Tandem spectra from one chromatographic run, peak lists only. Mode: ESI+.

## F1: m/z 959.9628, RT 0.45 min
96.922 (6), 114.895 (5), 159.026 (5), 176.071 (5), 226.050 (7), 304.168 (4), 327.103 (5), 432.705 (4), 916.653 (5), 959.966 (100)

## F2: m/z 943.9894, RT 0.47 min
204.059 (8), 204.082 (8), 226.043 (12), 245.946 (8), 267.060 (5), 332.194 (8), 836.496 (6), 847.638 (8), 943.995 (100)

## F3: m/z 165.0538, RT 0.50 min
103.054 (15), 104.059 (7), 107.046 (5), 115.967 (6), 120.082 (100), 121.083 (9), 125.987 (9), 131.049 (11), 133.980 (6), 161.953 (7)

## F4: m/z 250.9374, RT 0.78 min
176.035 (7), 182.927 (9), 198.929 (27), 199.930 (12), 216.943 (42), 217.934 (18), 234.952 (100), 235.949 (8), 239.935 (8), 248.938 (10)

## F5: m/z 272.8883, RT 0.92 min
158.931 (17), 198.933 (32), 216.941 (42), 230.929 (19), 234.952 (100), 252.921 (15), 252.962 (36), 257.974 (14), 261.909 (16), 269.921 (25)

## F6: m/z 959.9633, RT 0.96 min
404.327 (5), 738.765 (6), 744.690 (6), 959.970 (100)

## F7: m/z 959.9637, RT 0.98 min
683.021 (4), 806.283 (3), 957.998 (3), 959.971 (100)

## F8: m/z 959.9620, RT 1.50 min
703.410 (3), 805.701 (3), 946.986 (4), 959.964 (100)

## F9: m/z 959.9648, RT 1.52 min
512.761 (4), 610.519 (3), 637.728 (3), 810.353 (3), 868.234 (3), 959.961 (100)

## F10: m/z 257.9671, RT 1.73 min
133.980 (21), 158.927 (19), 194.910 (35), 198.932 (45), 212.918 (22), 214.920 (19), 216.941 (29), 218.939 (26), 234.951 (100), 252.953 (22)

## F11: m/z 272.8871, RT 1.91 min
140.913 (19), 193.977 (12), 198.931 (35), 212.917 (14), 216.942 (79), 232.925 (19), 234.950 (100), 252.970 (12), 257.971 (20), 269.919 (14)

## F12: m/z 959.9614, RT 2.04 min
196.955 (3), 824.922 (5), 850.617 (5), 871.637 (4), 959.966 (100)

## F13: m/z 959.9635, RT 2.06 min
678.341 (3), 764.624 (3), 927.625 (2), 959.962 (100)

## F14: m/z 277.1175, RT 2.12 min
134.944 (20), 162.938 (21), 180.947 (24), 198.931 (14), 216.940 (38), 234.953 (100), 235.952 (18), 252.964 (24), 257.969 (20), 259.966 (10)

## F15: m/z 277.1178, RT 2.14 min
134.942 (9), 180.947 (15), 198.935 (24), 199.930 (9), 216.941 (29), 234.953 (100), 235.950 (19), 236.955 (22), 252.963 (28), 257.965 (15)

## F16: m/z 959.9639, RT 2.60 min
478.334 (4), 496.980 (4), 704.624 (4), 861.859 (4), 871.285 (4), 959.967 (100)

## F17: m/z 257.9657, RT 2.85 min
124.971 (18), 133.979 (26), 140.915 (17), 158.928 (35), 198.930 (53), 216.940 (46), 217.940 (15), 232.930 (14), 234.951 (100), 252.954 (17)

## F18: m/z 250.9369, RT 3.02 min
154.958 (18), 163.961 (12), 176.898 (13), 182.927 (10), 191.942 (10), 198.930 (38), 216.942 (62), 232.928 (13), 234.951 (100), 248.944 (14)

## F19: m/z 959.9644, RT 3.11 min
413.144 (10), 428.861 (6), 677.756 (7), 700.217 (9), 834.119 (5), 836.638 (8), 959.969 (100)

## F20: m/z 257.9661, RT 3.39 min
120.082 (23), 133.980 (22), 176.935 (15), 198.926 (60), 200.923 (19), 212.918 (17), 216.937 (49), 234.952 (100), 235.949 (18), 252.958 (43)

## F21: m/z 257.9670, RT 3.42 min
110.073 (14), 158.928 (17), 198.930 (51), 214.923 (17), 216.941 (56), 220.939 (14), 234.950 (100), 235.945 (24), 236.949 (16), 252.950 (23)

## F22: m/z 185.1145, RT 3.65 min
88.951 (31), 97.960 (22), 106.964 (22), 115.968 (41), 124.974 (51), 133.980 (33), 138.966 (19), 142.986 (53), 163.961 (25), 185.115 (100)

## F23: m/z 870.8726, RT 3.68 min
181.100 (55), 843.125 (69), 843.378 (66), 844.143 (47), 845.367 (54), 855.597 (51), 857.862 (48), 859.633 (50), 867.169 (54), 870.875 (100)

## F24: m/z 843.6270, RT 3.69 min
120.079 (5), 159.092 (9), 810.843 (4), 815.611 (4), 832.124 (6), 832.350 (5), 833.835 (5), 838.863 (5), 839.115 (5), 843.630 (100)

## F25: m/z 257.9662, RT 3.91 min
158.929 (27), 198.929 (69), 212.920 (19), 216.938 (57), 230.928 (25), 234.951 (100), 235.946 (26), 236.944 (20), 252.961 (43), 257.964 (25)

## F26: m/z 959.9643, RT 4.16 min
172.068 (5), 183.150 (6), 335.690 (6), 389.168 (6), 742.493 (6), 852.804 (6), 856.478 (6), 864.365 (6), 902.004 (6), 959.964 (100)

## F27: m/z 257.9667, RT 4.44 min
133.982 (24), 158.927 (17), 194.909 (18), 198.927 (64), 199.922 (12), 212.921 (21), 214.917 (17), 216.942 (48), 234.951 (100), 252.954 (20)

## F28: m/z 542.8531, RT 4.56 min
129.070 (17), 158.977 (52), 160.974 (26), 275.039 (100), 277.035 (43), 306.081 (30), 446.866 (21), 464.870 (16), 498.493 (41), 507.500 (25)

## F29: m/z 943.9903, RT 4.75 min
101.093 (10), 129.100 (18), 169.143 (10), 274.150 (9), 296.183 (8), 343.691 (9), 369.149 (8), 582.802 (9), 630.187 (9), 943.987 (100)

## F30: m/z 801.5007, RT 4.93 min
129.102 (10), 130.070 (10), 159.093 (18), 199.179 (10), 261.158 (21), 298.157 (10), 315.180 (14), 371.254 (11), 417.245 (14), 801.500 (100)

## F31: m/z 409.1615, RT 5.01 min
232.937 (9), 269.913 (6), 318.844 (5), 332.292 (5), 341.239 (12), 342.232 (5), 350.874 (9), 377.882 (5), 388.885 (11), 409.160 (100)

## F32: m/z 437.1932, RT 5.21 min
246.920 (9), 339.893 (9), 368.887 (30), 372.852 (12), 378.867 (26), 390.863 (10), 396.876 (29), 414.888 (17), 432.905 (10), 437.195 (100)

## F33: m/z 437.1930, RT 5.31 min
262.917 (14), 314.858 (10), 342.848 (16), 350.874 (28), 368.885 (14), 378.869 (32), 396.883 (19), 414.891 (10), 416.854 (10), 437.193 (100)

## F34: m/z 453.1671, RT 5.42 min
341.227 (11), 378.842 (7), 396.857 (7), 410.828 (7), 412.862 (8), 414.861 (19), 415.846 (8), 416.857 (6), 428.846 (7), 453.167 (100)

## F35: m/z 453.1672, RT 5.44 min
341.239 (5), 384.884 (3), 396.839 (5), 396.897 (3), 412.842 (4), 414.856 (5), 415.862 (4), 432.865 (5), 434.882 (3), 453.167 (100)

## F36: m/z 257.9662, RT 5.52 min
135.080 (16), 158.928 (14), 198.927 (64), 201.951 (14), 214.917 (17), 216.938 (37), 220.934 (13), 230.930 (13), 234.948 (100), 252.956 (30)

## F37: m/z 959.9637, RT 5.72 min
120.079 (5), 129.102 (7), 184.071 (6), 402.346 (8), 437.182 (5), 471.737 (7), 868.446 (6), 959.966 (100)

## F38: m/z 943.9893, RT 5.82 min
120.079 (10), 185.128 (8), 387.945 (10), 438.202 (10), 706.001 (8), 765.399 (12), 812.659 (8), 835.160 (9), 838.693 (8), 943.995 (100)

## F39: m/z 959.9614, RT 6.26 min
303.625 (5), 959.963 (100)

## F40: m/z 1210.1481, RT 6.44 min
177.033 (6), 233.092 (5), 289.110 (7), 289.155 (100), 290.152 (14), 291.161 (4), 307.164 (10), 944.004 (9), 945.049 (7), 1109.122 (6)

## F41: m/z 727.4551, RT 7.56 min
184.078 (7), 378.652 (6), 522.767 (6), 590.736 (5), 604.227 (6), 637.473 (6), 654.740 (6), 662.713 (6), 685.670 (6), 727.457 (100)

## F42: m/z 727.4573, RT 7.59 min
331.164 (2), 360.105 (4), 479.818 (4), 495.557 (5), 649.225 (4), 680.689 (3), 723.488 (4), 727.461 (100)

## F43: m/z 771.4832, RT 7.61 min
184.080 (2), 243.128 (3), 287.146 (2), 419.230 (2), 570.746 (2), 663.225 (2), 668.716 (2), 685.395 (2), 725.597 (2), 771.487 (100)

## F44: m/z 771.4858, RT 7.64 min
127.037 (3), 134.092 (2), 184.071 (2), 195.007 (2), 196.009 (1), 227.125 (1), 559.681 (2), 598.713 (2), 624.833 (2), 771.486 (100)

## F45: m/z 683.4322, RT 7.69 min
171.072 (1), 259.110 (1), 315.177 (1), 384.819 (1), 463.249 (1), 597.323 (2), 598.320 (1), 611.334 (1), 681.255 (1), 683.434 (100)

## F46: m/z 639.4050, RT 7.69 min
98.907 (2), 186.082 (2), 200.108 (2), 271.158 (2), 436.854 (2), 446.871 (2), 464.873 (4), 553.297 (3), 557.721 (2), 639.408 (100)

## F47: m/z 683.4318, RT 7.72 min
170.089 (1), 214.125 (2), 243.124 (2), 419.222 (3), 463.238 (1), 548.497 (2), 557.286 (1), 683.434 (100)

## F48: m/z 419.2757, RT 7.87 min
267.865 (3), 294.137 (4), 304.896 (3), 310.876 (3), 350.874 (3), 359.871 (4), 368.870 (3), 369.885 (3), 381.731 (3), 419.278 (100)

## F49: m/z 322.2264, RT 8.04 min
184.942 (17), 232.945 (16), 246.877 (16), 279.159 (17), 282.906 (33), 290.904 (31), 299.898 (20), 300.906 (16), 308.911 (25), 322.228 (100)

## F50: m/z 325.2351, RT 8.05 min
183.962 (9), 186.224 (14), 207.053 (9), 258.911 (12), 267.911 (9), 282.890 (10), 284.911 (9), 290.898 (15), 299.899 (10), 325.236 (100)

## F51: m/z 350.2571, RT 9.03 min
112.028 (100), 131.002 (41), 149.014 (16), 223.049 (36), 231.145 (22), 295.197 (15), 313.206 (35), 314.211 (9), 331.217 (32), 350.257 (71)

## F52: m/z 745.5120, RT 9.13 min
295.194 (68), 313.207 (79), 331.217 (77), 332.218 (20), 369.232 (25), 415.239 (100), 416.239 (26), 699.506 (43), 700.509 (20), 745.509 (40)

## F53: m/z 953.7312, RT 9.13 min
293.176 (17), 294.177 (13), 295.195 (20), 311.186 (16), 313.209 (27), 331.212 (27), 369.228 (16), 623.457 (100), 624.456 (26), 953.732 (32)

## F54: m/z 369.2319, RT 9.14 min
112.028 (6), 131.003 (10), 223.051 (5), 295.194 (8), 296.199 (4), 313.205 (11), 331.214 (9), 350.259 (100), 350.760 (52), 351.260 (13)

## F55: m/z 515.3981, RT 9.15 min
112.029 (10), 223.050 (13), 231.144 (19), 295.195 (13), 313.204 (12), 350.259 (100), 350.760 (43), 351.260 (10), 387.241 (15), 515.396 (30)

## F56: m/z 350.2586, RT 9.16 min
112.028 (5), 131.002 (7), 149.012 (3), 223.049 (4), 231.143 (3), 295.196 (9), 313.206 (11), 314.208 (3), 331.215 (10), 350.259 (100)

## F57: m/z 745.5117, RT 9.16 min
295.195 (90), 313.205 (97), 331.216 (81), 369.230 (28), 387.242 (27), 415.238 (100), 416.242 (23), 699.509 (63), 700.512 (24), 745.514 (41)

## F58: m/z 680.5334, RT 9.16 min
231.144 (6), 350.260 (36), 350.761 (17), 351.263 (4), 353.268 (100), 354.270 (15), 387.244 (2), 515.398 (27), 515.899 (16), 516.398 (5)

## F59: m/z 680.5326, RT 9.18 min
231.144 (5), 350.259 (21), 350.759 (9), 351.261 (3), 353.268 (100), 354.270 (14), 515.395 (19), 515.899 (9), 516.400 (3)

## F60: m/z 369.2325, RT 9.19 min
112.028 (9), 131.003 (8), 149.013 (7), 223.050 (9), 295.194 (11), 313.205 (15), 331.215 (13), 350.258 (100), 350.759 (52), 351.262 (11)

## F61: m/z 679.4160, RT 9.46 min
184.071 (7), 185.077 (7), 379.259 (10), 544.741 (8), 554.813 (7), 562.823 (8), 593.714 (9), 677.386 (8), 677.479 (10), 679.417 (100)

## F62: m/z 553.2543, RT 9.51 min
257.073 (2), 383.341 (1), 405.158 (2), 406.177 (2), 419.179 (10), 420.188 (3), 421.199 (2), 436.818 (1), 452.806 (1), 553.258 (100)

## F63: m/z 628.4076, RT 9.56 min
184.070 (6), 550.763 (5), 553.252 (8), 554.273 (9), 566.798 (8), 582.781 (5), 584.795 (5), 625.923 (9), 628.410 (100)

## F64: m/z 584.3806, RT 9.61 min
313.195 (6), 382.841 (6), 389.855 (8), 421.153 (6), 436.501 (6), 447.825 (6), 501.498 (6), 554.241 (6), 568.494 (6), 584.380 (100)

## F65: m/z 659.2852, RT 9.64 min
391.163 (4), 392.160 (1), 495.280 (3), 505.747 (2), 553.371 (2), 568.787 (1), 572.701 (2), 621.070 (2), 649.174 (2), 659.287 (100)

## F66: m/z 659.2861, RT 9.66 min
165.031 (1), 327.222 (1), 327.870 (1), 389.843 (1), 391.165 (3), 392.155 (1), 478.282 (1), 495.275 (1), 618.867 (1), 659.288 (100)

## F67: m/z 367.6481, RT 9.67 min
137.007 (48), 147.117 (46), 264.264 (27), 279.135 (45), 280.896 (41), 302.872 (58), 356.142 (60), 365.146 (100), 365.264 (35)

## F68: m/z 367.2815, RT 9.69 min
143.941 (8), 147.118 (9), 165.084 (8), 280.932 (8), 306.874 (8), 307.077 (8), 313.057 (9), 318.883 (14), 351.290 (9), 367.284 (100)

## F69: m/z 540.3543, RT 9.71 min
124.087 (8), 393.121 (9), 483.112 (9), 498.491 (13), 499.014 (9), 510.014 (8), 537.338 (10), 537.388 (8), 538.346 (8), 540.355 (100)

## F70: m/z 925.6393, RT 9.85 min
411.721 (6), 453.956 (4), 471.313 (7), 677.983 (7), 922.008 (100), 923.018 (42), 924.009 (4), 925.632 (21)

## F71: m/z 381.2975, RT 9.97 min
112.028 (27), 131.003 (32), 223.049 (13), 245.158 (19), 341.235 (20), 359.244 (18), 378.287 (18), 378.792 (32), 379.293 (15), 381.297 (100)

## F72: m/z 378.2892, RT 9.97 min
112.028 (22), 131.002 (10), 149.013 (6), 223.049 (13), 245.159 (14), 323.226 (6), 341.236 (9), 342.240 (4), 359.245 (11), 378.289 (100)

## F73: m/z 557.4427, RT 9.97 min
112.029 (23), 121.036 (6), 223.050 (21), 245.160 (33), 341.234 (10), 378.288 (100), 378.792 (40), 379.290 (18), 415.273 (9), 557.440 (35)

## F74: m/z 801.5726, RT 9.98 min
323.227 (51), 324.229 (14), 341.236 (85), 342.242 (21), 359.247 (58), 415.280 (15), 443.269 (100), 444.273 (41), 755.578 (29), 801.577 (46)

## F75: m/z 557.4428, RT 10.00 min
112.028 (34), 223.049 (24), 245.159 (44), 341.237 (8), 378.288 (100), 378.792 (52), 379.290 (20), 415.272 (8), 416.268 (7), 557.443 (41)

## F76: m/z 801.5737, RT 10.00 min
323.226 (45), 324.229 (13), 341.237 (52), 342.239 (23), 359.244 (45), 397.265 (22), 443.271 (100), 444.271 (17), 755.563 (26), 801.575 (32)

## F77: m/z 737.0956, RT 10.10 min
245.160 (3), 378.290 (21), 378.792 (10), 379.293 (3), 381.300 (100), 382.301 (15), 557.443 (12), 557.946 (8), 558.447 (4)

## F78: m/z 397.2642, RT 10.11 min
112.026 (12), 131.001 (10), 223.050 (13), 245.157 (5), 323.226 (12), 341.237 (17), 359.249 (10), 378.289 (100), 378.789 (50), 379.291 (9)

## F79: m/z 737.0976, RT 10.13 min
245.159 (2), 378.292 (21), 378.792 (11), 379.292 (3), 381.301 (100), 382.302 (20), 383.302 (2), 557.444 (12), 557.947 (7), 558.448 (3)

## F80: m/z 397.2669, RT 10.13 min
112.028 (7), 131.003 (10), 223.048 (13), 245.159 (6), 323.224 (11), 341.235 (14), 359.248 (11), 378.291 (100), 378.790 (42), 379.293 (19)

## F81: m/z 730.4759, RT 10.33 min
184.074 (25), 313.276 (7), 439.727 (7), 577.516 (23), 578.516 (7), 579.527 (6), 591.536 (10), 727.457 (8), 727.993 (7), 730.476 (100)

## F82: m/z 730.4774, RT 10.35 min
184.075 (24), 266.263 (7), 279.266 (12), 313.277 (9), 314.289 (8), 322.373 (8), 497.292 (7), 577.519 (27), 728.510 (8), 730.477 (100)

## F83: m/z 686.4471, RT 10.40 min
79.887 (3), 184.075 (2), 194.998 (3), 361.150 (3), 460.185 (3), 546.462 (2), 609.060 (3), 683.990 (3), 684.427 (2), 686.448 (100)

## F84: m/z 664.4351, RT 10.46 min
233.134 (2), 299.255 (2), 407.267 (2), 522.492 (3), 523.290 (2), 524.497 (2), 525.513 (2), 661.928 (3), 662.459 (2), 664.437 (100)

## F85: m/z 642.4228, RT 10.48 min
172.112 (2), 363.930 (3), 392.843 (2), 414.827 (2), 473.081 (2), 504.027 (2), 528.818 (3), 620.421 (2), 639.364 (4), 642.423 (100)

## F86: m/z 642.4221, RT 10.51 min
172.112 (4), 471.107 (9), 473.095 (6), 639.915 (5), 640.424 (4), 642.427 (100)

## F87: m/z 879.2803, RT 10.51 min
116.053 (6), 128.144 (4), 172.116 (26), 286.036 (6), 288.033 (3), 471.106 (100), 472.108 (23), 473.103 (60), 474.106 (14), 475.101 (10)

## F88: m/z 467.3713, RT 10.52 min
116.049 (26), 128.143 (18), 172.117 (40), 257.242 (18), 347.166 (18), 419.775 (18), 429.780 (19), 444.748 (21), 467.370 (100)

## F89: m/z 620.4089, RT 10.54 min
617.947 (3), 618.442 (3), 620.409 (100)

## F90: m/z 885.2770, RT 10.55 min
116.053 (4), 172.116 (15), 288.033 (6), 471.103 (29), 472.108 (17), 473.103 (100), 474.106 (37), 475.100 (36), 476.104 (14), 477.096 (6)

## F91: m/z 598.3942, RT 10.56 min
133.085 (4), 173.098 (4), 435.314 (5), 472.303 (5), 508.896 (4), 552.779 (3), 553.240 (4), 574.899 (4), 595.373 (5), 598.397 (100)

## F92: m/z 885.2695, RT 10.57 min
172.115 (27), 174.114 (7), 288.035 (7), 289.036 (5), 471.104 (29), 472.105 (16), 473.106 (100), 474.108 (26), 475.100 (29), 476.108 (8)

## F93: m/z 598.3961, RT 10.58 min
199.087 (2), 283.182 (2), 355.240 (2), 478.323 (2), 513.767 (2), 553.002 (2), 590.907 (2), 595.385 (4), 595.932 (2), 598.398 (100)

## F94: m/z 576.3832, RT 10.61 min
133.081 (3), 391.364 (4), 408.488 (3), 431.864 (3), 573.370 (7), 573.424 (2), 573.881 (2), 574.363 (3), 574.526 (3), 576.388 (100)

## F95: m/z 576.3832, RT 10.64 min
96.088 (2), 240.910 (2), 382.870 (2), 441.321 (3), 553.965 (2), 565.401 (2), 573.872 (3), 574.371 (2), 574.435 (2), 576.384 (100)

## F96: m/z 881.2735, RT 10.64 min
146.981 (6), 172.116 (30), 184.074 (5), 290.028 (5), 440.061 (5), 471.103 (100), 472.100 (23), 473.101 (63), 474.117 (23), 475.098 (21)

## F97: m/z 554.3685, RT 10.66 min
102.071 (3), 424.810 (4), 506.822 (3), 510.773 (4), 532.951 (3), 536.787 (3), 551.372 (2), 551.490 (3), 552.364 (3), 554.371 (100)

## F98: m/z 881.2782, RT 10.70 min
74.953 (7), 128.143 (7), 172.118 (15), 173.123 (6), 288.035 (8), 471.105 (100), 472.106 (38), 473.105 (50), 474.102 (10), 475.097 (11)

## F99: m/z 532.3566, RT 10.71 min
103.064 (3), 240.152 (3), 295.188 (2), 299.191 (2), 329.236 (3), 391.772 (2), 393.279 (3), 529.858 (3), 530.374 (3), 532.360 (100)

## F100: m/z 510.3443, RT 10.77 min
116.052 (2), 188.849 (3), 242.284 (2), 355.073 (3), 444.805 (3), 470.266 (4), 507.371 (6), 507.861 (5), 508.579 (15), 510.345 (100)

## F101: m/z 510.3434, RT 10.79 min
173.114 (3), 290.904 (3), 320.861 (5), 422.816 (3), 444.828 (3), 471.114 (3), 507.339 (2), 507.844 (3), 508.581 (27), 510.343 (100)

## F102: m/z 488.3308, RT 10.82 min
158.962 (5), 262.898 (6), 365.160 (5), 394.845 (6), 419.178 (5), 422.827 (11), 485.385 (6), 485.850 (6), 486.356 (5), 488.331 (100)

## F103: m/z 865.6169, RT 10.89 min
109.102 (4), 198.973 (4), 591.525 (4), 613.465 (6), 614.472 (4), 737.453 (4), 738.476 (4), 796.540 (4), 797.563 (4), 865.625 (100)

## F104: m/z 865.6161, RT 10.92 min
173.127 (3), 283.026 (4), 613.498 (4), 663.451 (3), 679.498 (3), 774.871 (3), 796.561 (4), 810.651 (3), 862.368 (3), 865.625 (100)

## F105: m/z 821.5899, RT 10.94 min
146.979 (6), 184.077 (12), 185.083 (5), 619.579 (4), 639.486 (10), 640.501 (4), 680.477 (4), 775.463 (4), 819.588 (4), 821.596 (100)

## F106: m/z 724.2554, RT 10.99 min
184.073 (7), 241.195 (5), 667.197 (20), 668.208 (7), 669.194 (9), 683.229 (100), 684.233 (37), 685.232 (56), 686.230 (15), 724.259 (14)

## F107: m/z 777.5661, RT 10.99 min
184.073 (18), 185.071 (3), 643.293 (7), 644.281 (5), 703.162 (4), 756.549 (6), 757.588 (4), 774.557 (7), 775.635 (4), 777.569 (100)

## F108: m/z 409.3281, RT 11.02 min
185.094 (3), 207.069 (3), 330.970 (3), 348.278 (3), 357.655 (3), 377.668 (7), 383.026 (4), 406.320 (3), 407.316 (5), 409.328 (100)

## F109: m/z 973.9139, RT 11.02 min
338.881 (4), 643.292 (100), 644.296 (24), 645.294 (9), 661.281 (3), 683.228 (9), 684.228 (6), 685.228 (5), 686.247 (4), 973.913 (9)

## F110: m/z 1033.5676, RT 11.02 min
301.147 (4), 409.327 (5), 413.267 (99), 414.273 (32), 415.267 (10), 643.291 (100), 644.298 (41), 645.300 (13), 661.325 (4), 1033.573 (21)

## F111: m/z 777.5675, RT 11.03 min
147.118 (7), 184.076 (20), 185.079 (6), 270.950 (5), 413.268 (6), 643.285 (24), 758.533 (6), 774.583 (9), 775.633 (5), 777.564 (100)

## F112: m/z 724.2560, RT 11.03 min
627.159 (9), 667.198 (21), 668.200 (9), 669.181 (9), 683.231 (100), 684.233 (40), 685.230 (46), 686.246 (22), 687.238 (9), 724.251 (41)

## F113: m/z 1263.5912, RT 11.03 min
409.337 (5), 643.294 (100), 643.513 (5), 644.292 (45), 645.294 (17), 1263.591 (18)

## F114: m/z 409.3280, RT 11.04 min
147.117 (8), 184.078 (13), 264.269 (8), 348.145 (10), 406.317 (7), 406.821 (7), 407.065 (6), 407.250 (7), 407.330 (10), 409.329 (100)

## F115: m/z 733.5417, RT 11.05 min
184.080 (6), 275.288 (5), 300.891 (3), 426.271 (4), 449.017 (4), 571.106 (4), 577.530 (5), 578.529 (6), 592.532 (3), 733.543 (100)

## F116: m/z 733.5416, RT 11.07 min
229.017 (4), 309.195 (4), 575.639 (4), 577.529 (8), 578.525 (3), 634.718 (3), 733.543 (100)

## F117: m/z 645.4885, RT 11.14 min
172.117 (2), 471.094 (3), 481.392 (2), 507.441 (1), 508.454 (1), 642.923 (2), 643.302 (1), 645.493 (100)

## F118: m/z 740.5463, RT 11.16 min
184.074 (100), 192.002 (10), 195.002 (13), 198.972 (9), 537.510 (9), 542.747 (9), 665.485 (8), 737.543 (10), 737.583 (8), 738.545 (8)

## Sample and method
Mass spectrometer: maXis
Preparation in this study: Tooth scrapings extracted with 2:1:1 methanol-acetonitrile-water, sonicated, dried, redissolved in 80% methanol; UPLC Kinetex C18, maXis Q-TOF, positive ESI, m/z 50-2000, data-dependent MS/MS.
Clinical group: chronic periodontitis
Method: C18 reversed-phase UPLC, maXis Q-TOF, positive ESI
Time: day 14 (visit 2)
Dataset: Periodontitis
MassIVE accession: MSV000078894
